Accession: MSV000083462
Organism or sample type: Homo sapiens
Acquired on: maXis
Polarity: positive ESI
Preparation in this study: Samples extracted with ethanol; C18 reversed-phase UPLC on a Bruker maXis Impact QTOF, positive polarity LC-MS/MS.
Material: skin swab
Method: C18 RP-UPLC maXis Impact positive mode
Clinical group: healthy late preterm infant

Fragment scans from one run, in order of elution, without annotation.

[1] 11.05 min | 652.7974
87.0457 (rel. 5) 108.0859 (rel. 8) 157.1208 (rel. 5) 174.0746 (rel. 6) 233.1738 (rel. 9) 331.2097 (rel. 5) 337.1064 (rel. 100) 338.1076 (rel. 19) 339.1116 (rel. 4) 389.2494 (rel. 4) 390.2539 (rel. 5) 447.2977 (rel. 8) 505.3240 (rel. 6) 561.3684 (rel. 6) 621.4325 (rel. 4) 649.1160 (rel. 15) 649.4498 (rel. 22) 649.7839 (rel. 5)

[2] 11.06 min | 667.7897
99.0818 (rel. 2) 174.0761 (rel. 3) 351.2217 (rel. 2) 365.1523 (rel. 2) 380.2493 (rel. 2) 389.2574 (rel. 3) 409.2700 (rel. 5) 438.2872 (rel. 3) 438.7941 (rel. 2) 447.2967 (rel. 4) 467.3040 (rel. 2) 467.8134 (rel. 2) 496.3315 (rel. 4) 505.3401 (rel. 4) 525.3485 (rel. 3) 563.3799 (rel. 3) 621.4197 (rel. 3) 667.7911 (rel. 100)

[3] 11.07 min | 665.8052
117.0925 (rel. 72) 174.0737 (rel. 38) 186.1268 (rel. 43) 203.0942 (rel. 41) 273.1908 (rel. 40) 313.2010 (rel. 61) 380.2494 (rel. 85) 389.2523 (rel. 71) 409.2705 (rel. 69) 438.2869 (rel. 66) 447.2952 (rel. 89) 467.3075 (rel. 53) 496.3329 (rel. 61) 496.8362 (rel. 48) 505.3354 (rel. 100) 554.3736 (rel. 52) 563.3807 (rel. 71) 621.4157 (rel. 63)

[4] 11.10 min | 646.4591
117.0919 (rel. 83) 175.1337 (rel. 50) 337.1060 (rel. 100) 380.2383 (rel. 19) 389.2496 (rel. 30) 409.2674 (rel. 24) 438.2889 (rel. 23) 467.3024 (rel. 19) 563.3856 (rel. 22)

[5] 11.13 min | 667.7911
117.0931 (rel. 2) 186.1259 (rel. 2) 351.2262 (rel. 2) 380.2451 (rel. 2) 389.2480 (rel. 2) 409.2700 (rel. 4) 438.2863 (rel. 3) 438.7904 (rel. 2) 447.2934 (rel. 5) 467.3132 (rel. 2) 467.8120 (rel. 2) 496.3307 (rel. 2) 496.8333 (rel. 2) 505.3403 (rel. 4) 563.3779 (rel. 3) 621.4230 (rel. 3) 622.4213 (rel. 2) 667.7917 (rel. 100)

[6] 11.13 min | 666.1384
117.0917 (rel. 66) 157.1038 (rel. 40) 175.1317 (rel. 38) 186.1246 (rel. 39) 351.2221 (rel. 47) 380.2434 (rel. 55) 389.2540 (rel. 62) 409.2692 (rel. 79) 409.7717 (rel. 57) 438.2904 (rel. 74) 438.7919 (rel. 42) 447.2939 (rel. 82) 467.3088 (rel. 82) 496.3288 (rel. 64) 505.3370 (rel. 100) 525.8533 (rel. 38) 563.3790 (rel. 89) 621.4208 (rel. 68)

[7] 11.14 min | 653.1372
87.0457 (rel. 11) 99.0802 (rel. 7) 108.0877 (rel. 16) 115.0761 (rel. 8) 117.0913 (rel. 23) 137.1069 (rel. 17) 157.1228 (rel. 10) 166.1256 (rel. 7) 175.1322 (rel. 20) 195.1511 (rel. 6) 233.1764 (rel. 10) 337.1054 (rel. 100) 338.1101 (rel. 23) 389.2538 (rel. 12) 390.2496 (rel. 5) 447.2954 (rel. 12) 505.3362 (rel. 14) 563.3861 (rel. 6)

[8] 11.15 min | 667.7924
117.0928 (rel. 2) 174.0746 (rel. 1) 351.2303 (rel. 2) 371.2417 (rel. 1) 380.2469 (rel. 2) 389.2545 (rel. 3) 409.2661 (rel. 4) 409.7709 (rel. 1) 438.2890 (rel. 4) 447.2986 (rel. 4) 467.3108 (rel. 3) 467.8115 (rel. 2) 496.3327 (rel. 2) 505.3416 (rel. 3) 525.3523 (rel. 2) 563.3813 (rel. 3) 621.4214 (rel. 2) 667.7918 (rel. 100)

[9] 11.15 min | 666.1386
175.1317 (rel. 40) 186.1235 (rel. 43) 215.1460 (rel. 33) 313.1967 (rel. 34) 351.2268 (rel. 34) 380.2461 (rel. 63) 389.2519 (rel. 92) 409.2709 (rel. 59) 409.7697 (rel. 37) 438.2896 (rel. 82) 438.7933 (rel. 35) 447.2938 (rel. 100) 467.3120 (rel. 61) 496.3343 (rel. 57) 505.3378 (rel. 46) 525.3516 (rel. 51) 563.3767 (rel. 72) 621.4194 (rel. 59)

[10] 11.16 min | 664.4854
117.0923 (rel. 37) 175.1337 (rel. 37) 351.2271 (rel. 44) 371.2402 (rel. 36) 380.2469 (rel. 74) 380.7517 (rel. 35) 389.2531 (rel. 75) 409.2690 (rel. 97) 409.7715 (rel. 36) 438.2912 (rel. 100) 447.2934 (rel. 86) 467.3106 (rel. 63) 496.3343 (rel. 64) 505.3359 (rel. 63) 525.3524 (rel. 50) 554.3705 (rel. 36) 563.3795 (rel. 52) 621.4206 (rel. 65)

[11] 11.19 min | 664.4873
117.0920 (rel. 39) 175.1333 (rel. 35) 186.1240 (rel. 37) 313.2000 (rel. 32) 380.2468 (rel. 46) 380.7530 (rel. 34) 389.2530 (rel. 73) 409.2675 (rel. 71) 409.7697 (rel. 52) 438.2891 (rel. 100) 438.7900 (rel. 39) 447.2925 (rel. 82) 467.3112 (rel. 62) 467.8088 (rel. 39) 496.3296 (rel. 77) 505.3376 (rel. 68) 563.3822 (rel. 46) 621.4203 (rel. 44)

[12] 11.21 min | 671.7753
268.8747 (rel. 5) 286.8835 (rel. 5) 621.4238 (rel. 4) 667.4573 (rel. 4) 667.7932 (rel. 13) 668.1252 (rel. 100) 668.4590 (rel. 74) 668.7930 (rel. 44) 669.1292 (rel. 8) 669.4373 (rel. 5)

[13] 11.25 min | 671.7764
286.8866 (rel. 4) 447.3058 (rel. 3) 621.4218 (rel. 3) 667.7941 (rel. 13) 668.1258 (rel. 100) 668.4604 (rel. 67) 668.7901 (rel. 37) 669.1331 (rel. 13) 669.4543 (rel. 6) 669.9237 (rel. 4)

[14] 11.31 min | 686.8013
117.0913 (rel. 4) 157.1053 (rel. 3) 351.2253 (rel. 3) 351.7249 (rel. 3) 380.2480 (rel. 4) 380.7490 (rel. 3) 389.2516 (rel. 4) 409.2718 (rel. 4) 409.7693 (rel. 3) 438.2904 (rel. 5) 447.2908 (rel. 3) 448.2980 (rel. 4) 467.3113 (rel. 8) 496.3242 (rel. 4) 563.3856 (rel. 5) 621.4149 (rel. 4) 679.4606 (rel. 3) 686.8029 (rel. 100)

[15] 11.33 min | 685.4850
87.0450 (rel. 46) 175.1374 (rel. 56) 351.2256 (rel. 75) 389.2500 (rel. 55) 409.2672 (rel. 73) 409.7653 (rel. 43) 438.2925 (rel. 100) 447.2940 (rel. 84) 467.3123 (rel. 83) 467.8236 (rel. 63) 496.3335 (rel. 80) 496.8335 (rel. 68) 525.3479 (rel. 42) 525.8547 (rel. 50) 554.3723 (rel. 46) 563.3806 (rel. 48) 621.4179 (rel. 64) 679.4707 (rel. 85)

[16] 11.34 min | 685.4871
117.0923 (rel. 58) 337.1076 (rel. 55) 351.2307 (rel. 46) 371.2437 (rel. 42) 380.2448 (rel. 67) 389.2500 (rel. 48) 409.2649 (rel. 53) 438.2936 (rel. 75) 447.2912 (rel. 69) 467.3065 (rel. 60) 496.3337 (rel. 65) 496.8394 (rel. 37) 505.3364 (rel. 100) 525.3483 (rel. 43) 554.3774 (rel. 45) 563.3793 (rel. 75) 621.4130 (rel. 68) 679.4562 (rel. 58)

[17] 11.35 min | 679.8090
233.1733 (rel. 10) 337.1057 (rel. 47) 338.1094 (rel. 13) 365.1374 (rel. 100) 366.1366 (rel. 24) 380.2432 (rel. 17) 389.2530 (rel. 14) 409.2675 (rel. 11) 409.7697 (rel. 9) 438.2910 (rel. 15) 447.2928 (rel. 15) 496.3307 (rel. 14) 505.3351 (rel. 15) 525.3451 (rel. 12) 621.4230 (rel. 10) 676.7878 (rel. 12) 677.1230 (rel. 10) 677.4094 (rel. 11)

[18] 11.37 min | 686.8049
117.0910 (rel. 3) 175.1328 (rel. 3) 186.1243 (rel. 2) 380.2496 (rel. 5) 389.2515 (rel. 4) 409.2691 (rel. 5) 438.2908 (rel. 5) 438.7879 (rel. 4) 447.2976 (rel. 6) 467.3126 (rel. 5) 496.3259 (rel. 4) 505.3370 (rel. 5) 525.3536 (rel. 3) 563.3785 (rel. 4) 621.4236 (rel. 5) 679.4638 (rel. 7) 680.4711 (rel. 2) 686.8035 (rel. 100)

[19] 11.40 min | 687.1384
117.0909 (rel. 3) 380.2485 (rel. 3) 389.2527 (rel. 3) 409.2721 (rel. 5) 438.2883 (rel. 4) 438.7927 (rel. 2) 447.2953 (rel. 5) 467.3085 (rel. 5) 467.8141 (rel. 3) 496.3323 (rel. 3) 496.8356 (rel. 2) 505.3345 (rel. 4) 525.3520 (rel. 2) 563.3766 (rel. 5) 621.4199 (rel. 3) 679.4631 (rel. 4) 680.4641 (rel. 2) 687.1374 (rel. 100)

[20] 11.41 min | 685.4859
117.0913 (rel. 47) 175.1329 (rel. 48) 186.1217 (rel. 47) 380.2459 (rel. 43) 389.2531 (rel. 75) 409.2662 (rel. 58) 409.7733 (rel. 40) 438.2890 (rel. 88) 438.7920 (rel. 53) 447.2957 (rel. 100) 467.3116 (rel. 59) 496.3295 (rel. 65) 505.3327 (rel. 77) 525.3544 (rel. 42) 563.3795 (rel. 59) 621.4230 (rel. 51) 679.4634 (rel. 53) 680.4682 (rel. 54)

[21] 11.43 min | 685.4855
117.0918 (rel. 58) 186.1246 (rel. 49) 351.2246 (rel. 43) 380.2451 (rel. 64) 389.2522 (rel. 71) 409.2686 (rel. 92) 409.7680 (rel. 56) 438.2889 (rel. 88) 438.7892 (rel. 52) 447.2938 (rel. 97) 467.3117 (rel. 100) 467.8136 (rel. 45) 496.3299 (rel. 71) 505.3384 (rel. 83) 525.3555 (rel. 47) 563.3797 (rel. 88) 621.4258 (rel. 85) 679.4623 (rel. 87)

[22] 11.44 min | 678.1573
117.0905 (rel. 16) 337.1057 (rel. 52) 351.2254 (rel. 19) 365.1368 (rel. 100) 366.1427 (rel. 19) 371.2436 (rel. 15) 380.2495 (rel. 15) 389.2518 (rel. 29) 409.2666 (rel. 27) 438.2898 (rel. 15) 438.7947 (rel. 17) 447.2925 (rel. 34) 467.3118 (rel. 31) 496.3301 (rel. 25) 496.8266 (rel. 18) 505.3326 (rel. 25) 525.3531 (rel. 24) 563.3737 (rel. 14)

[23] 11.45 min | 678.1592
117.0917 (rel. 13) 313.2010 (rel. 16) 337.1064 (rel. 52) 351.2262 (rel. 15) 365.1360 (rel. 100) 366.1422 (rel. 22) 380.2497 (rel. 15) 389.2494 (rel. 32) 409.2677 (rel. 29) 438.2884 (rel. 27) 447.2961 (rel. 29) 467.3122 (rel. 27) 467.8098 (rel. 15) 496.3279 (rel. 17) 496.8357 (rel. 13) 505.3325 (rel. 15) 525.3515 (rel. 17) 554.3710 (rel. 13)

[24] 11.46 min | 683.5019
117.0920 (rel. 46) 351.2229 (rel. 34) 380.2493 (rel. 48) 389.2519 (rel. 44) 409.2699 (rel. 66) 409.7701 (rel. 57) 438.2891 (rel. 76) 438.7923 (rel. 41) 447.2970 (rel. 100) 467.3097 (rel. 70) 496.3277 (rel. 49) 496.8299 (rel. 34) 505.3370 (rel. 72) 525.3502 (rel. 56) 554.3726 (rel. 35) 563.3722 (rel. 49) 621.4223 (rel. 42) 679.4622 (rel. 64)

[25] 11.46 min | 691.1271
621.4243 (rel. 4) 687.1353 (rel. 12) 687.4741 (rel. 100) 687.8054 (rel. 82) 688.1426 (rel. 33) 688.4757 (rel. 16) 688.8039 (rel. 4)

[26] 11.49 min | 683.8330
117.0920 (rel. 51) 175.1325 (rel. 42) 186.1247 (rel. 58) 380.2479 (rel. 84) 389.2542 (rel. 86) 409.2697 (rel. 59) 438.2898 (rel. 88) 438.7917 (rel. 51) 447.2948 (rel. 100) 467.3109 (rel. 92) 467.8118 (rel. 43) 496.3334 (rel. 67) 496.8366 (rel. 49) 505.3330 (rel. 66) 525.3516 (rel. 44) 563.3827 (rel. 57) 621.4209 (rel. 87) 679.4626 (rel. 75)

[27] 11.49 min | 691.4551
175.0743 (rel. 3) 232.1142 (rel. 3) 261.1324 (rel. 3) 305.0853 (rel. 5) 447.2949 (rel. 4) 505.3348 (rel. 3) 563.3862 (rel. 5) 621.4212 (rel. 6) 655.3397 (rel. 3) 679.4610 (rel. 6) 680.4677 (rel. 4) 687.4738 (rel. 17) 687.8077 (rel. 100) 688.0263 (rel. 3) 688.1407 (rel. 63) 688.4739 (rel. 29) 688.8085 (rel. 9) 691.4612 (rel. 4)

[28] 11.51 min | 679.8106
117.0916 (rel. 17) 175.1321 (rel. 19) 337.1038 (rel. 44) 365.1380 (rel. 100) 366.1411 (rel. 25) 380.2454 (rel. 25) 389.2516 (rel. 26) 409.2699 (rel. 42) 438.2879 (rel. 52) 438.7920 (rel. 30) 447.2968 (rel. 31) 467.3119 (rel. 40) 467.8079 (rel. 20) 496.3315 (rel. 28) 505.3410 (rel. 35) 525.3513 (rel. 17) 563.3779 (rel. 21) 621.4235 (rel. 20)

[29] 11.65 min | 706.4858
117.0894 (rel. 4) 175.1339 (rel. 4) 365.1372 (rel. 26) 366.1435 (rel. 5) 371.2385 (rel. 3) 380.2486 (rel. 3) 389.2502 (rel. 5) 409.2680 (rel. 4) 438.2918 (rel. 8) 447.2855 (rel. 4) 467.3122 (rel. 5) 467.8115 (rel. 3) 496.3340 (rel. 5) 496.8382 (rel. 3) 525.3528 (rel. 5) 621.4276 (rel. 6) 679.4597 (rel. 6) 706.4847 (rel. 100)

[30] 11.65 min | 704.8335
175.1326 (rel. 16) 351.2253 (rel. 13) 365.1367 (rel. 100) 366.1445 (rel. 18) 380.2514 (rel. 17) 389.2510 (rel. 25) 409.2690 (rel. 19) 438.2906 (rel. 16) 447.2934 (rel. 16) 467.3101 (rel. 16) 495.3196 (rel. 12) 496.3331 (rel. 23) 505.3398 (rel. 14) 554.3698 (rel. 16) 563.3789 (rel. 19) 621.4212 (rel. 13) 622.4218 (rel. 14) 679.4622 (rel. 14)

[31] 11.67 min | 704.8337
117.0922 (rel. 29) 175.1318 (rel. 18) 186.1242 (rel. 19) 365.1365 (rel. 100) 366.1411 (rel. 17) 389.2526 (rel. 19) 409.2648 (rel. 34) 438.2926 (rel. 33) 447.2944 (rel. 36) 467.3080 (rel. 23) 467.8160 (rel. 17) 496.3298 (rel. 19) 496.8310 (rel. 24) 505.3362 (rel. 26) 525.8557 (rel. 19) 563.3810 (rel. 25) 621.4219 (rel. 20) 679.4614 (rel. 23)

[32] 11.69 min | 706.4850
117.0912 (rel. 3) 365.1383 (rel. 13) 366.1385 (rel. 4) 380.2484 (rel. 4) 389.2527 (rel. 4) 409.2665 (rel. 4) 438.2869 (rel. 4) 438.7886 (rel. 3) 447.2942 (rel. 4) 467.3090 (rel. 5) 467.8206 (rel. 3) 496.3342 (rel. 6) 496.8355 (rel. 3) 505.3369 (rel. 4) 525.3483 (rel. 3) 621.4218 (rel. 4) 679.4651 (rel. 4) 706.4848 (rel. 100)

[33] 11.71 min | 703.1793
117.0920 (rel. 47) 365.1375 (rel. 95) 380.2488 (rel. 56) 389.2527 (rel. 33) 409.2694 (rel. 54) 438.2884 (rel. 100) 438.7926 (rel. 42) 447.2920 (rel. 67) 467.3077 (rel. 57) 467.8134 (rel. 34) 496.3317 (rel. 57) 496.8386 (rel. 31) 505.3409 (rel. 42) 525.3516 (rel. 60) 563.3777 (rel. 30) 621.4195 (rel. 44) 679.4617 (rel. 42) 680.4655 (rel. 28)

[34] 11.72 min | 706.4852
117.0915 (rel. 4) 186.1245 (rel. 4) 351.2278 (rel. 3) 365.1370 (rel. 11) 380.2477 (rel. 3) 389.2534 (rel. 4) 409.2687 (rel. 5) 438.2895 (rel. 5) 447.2959 (rel. 6) 467.3100 (rel. 5) 467.8136 (rel. 4) 496.3314 (rel. 4) 505.3339 (rel. 5) 525.3518 (rel. 3) 563.3785 (rel. 3) 621.4183 (rel. 4) 679.4623 (rel. 5) 706.4849 (rel. 100)

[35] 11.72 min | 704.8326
117.0915 (rel. 32) 175.1356 (rel. 27) 365.1363 (rel. 100) 380.2500 (rel. 52) 389.2526 (rel. 43) 409.2679 (rel. 46) 438.2890 (rel. 58) 438.7914 (rel. 35) 447.2935 (rel. 46) 467.3098 (rel. 48) 467.8097 (rel. 29) 496.3327 (rel. 44) 505.3350 (rel. 53) 525.3524 (rel. 36) 554.3721 (rel. 27) 563.3755 (rel. 52) 621.4132 (rel. 40) 679.4583 (rel. 50)

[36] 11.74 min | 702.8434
351.2245 (rel. 39) 365.1365 (rel. 45) 380.2458 (rel. 50) 389.2526 (rel. 54) 409.2679 (rel. 100) 409.7698 (rel. 39) 438.2875 (rel. 46) 447.2933 (rel. 65) 467.3100 (rel. 93) 467.8106 (rel. 48) 496.3315 (rel. 51) 496.8328 (rel. 34) 505.3353 (rel. 50) 525.3510 (rel. 39) 525.8547 (rel. 34) 563.3831 (rel. 49) 621.4230 (rel. 52) 679.4658 (rel. 55)

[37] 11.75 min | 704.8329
351.2243 (rel. 28) 365.1353 (rel. 100) 380.2468 (rel. 51) 380.7482 (rel. 28) 389.2502 (rel. 44) 409.2686 (rel. 55) 438.2886 (rel. 74) 438.7912 (rel. 27) 447.2928 (rel. 76) 467.3118 (rel. 63) 467.8109 (rel. 28) 496.3315 (rel. 54) 496.8257 (rel. 27) 505.3372 (rel. 56) 525.3456 (rel. 52) 563.3786 (rel. 28) 621.4196 (rel. 45) 679.4609 (rel. 74)

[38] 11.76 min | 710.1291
365.1376 (rel. 10) 366.1366 (rel. 4) 706.1484 (rel. 8) 706.4838 (rel. 98) 706.8190 (rel. 100) 707.1526 (rel. 58) 707.4871 (rel. 25) 707.8217 (rel. 9)

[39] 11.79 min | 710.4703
365.1363 (rel. 18) 366.1407 (rel. 3) 706.4837 (rel. 17) 706.7357 (rel. 4) 706.8181 (rel. 100) 707.1541 (rel. 71) 707.4889 (rel. 34) 707.8214 (rel. 8) 708.1615 (rel. 4)

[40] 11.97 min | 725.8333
186.1253 (rel. 5) 380.2502 (rel. 5) 409.2796 (rel. 5) 438.2909 (rel. 6) 438.7856 (rel. 4) 447.2924 (rel. 8) 467.3031 (rel. 7) 467.8113 (rel. 4) 505.3284 (rel. 4) 525.3588 (rel. 4) 526.3504 (rel. 3) 563.3748 (rel. 4) 621.4098 (rel. 3) 622.4234 (rel. 3) 679.4625 (rel. 4) 680.4568 (rel. 3) 725.8305 (rel. 100)

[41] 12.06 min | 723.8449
190.9005 (rel. 88) 203.0918 (rel. 75) 380.2430 (rel. 79) 467.3163 (rel. 87) 525.8596 (rel. 100)

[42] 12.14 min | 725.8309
117.0910 (rel. 1) 380.2495 (rel. 1) 389.2485 (rel. 1) 409.2680 (rel. 2) 409.7763 (rel. 1) 438.2866 (rel. 1) 438.7971 (rel. 1) 447.2944 (rel. 1) 467.3002 (rel. 1) 496.3293 (rel. 1) 505.3362 (rel. 1) 525.3571 (rel. 1) 554.3706 (rel. 1) 554.8793 (rel. 1) 621.4181 (rel. 1) 679.4682 (rel. 1) 706.4852 (rel. 1) 725.8302 (rel. 100)

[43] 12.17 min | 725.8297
158.9663 (rel. 2) 226.9522 (rel. 4) 252.8740 (rel. 3) 317.8965 (rel. 1) 320.8653 (rel. 3) 388.8521 (rel. 2) 408.7594 (rel. 1) 409.2675 (rel. 1) 438.2965 (rel. 2) 456.8416 (rel. 2) 496.3368 (rel. 1) 525.3515 (rel. 1) 554.3696 (rel. 1) 583.3885 (rel. 1) 706.1492 (rel. 3) 706.4868 (rel. 2) 706.8110 (rel. 1) 725.8306 (rel. 100)
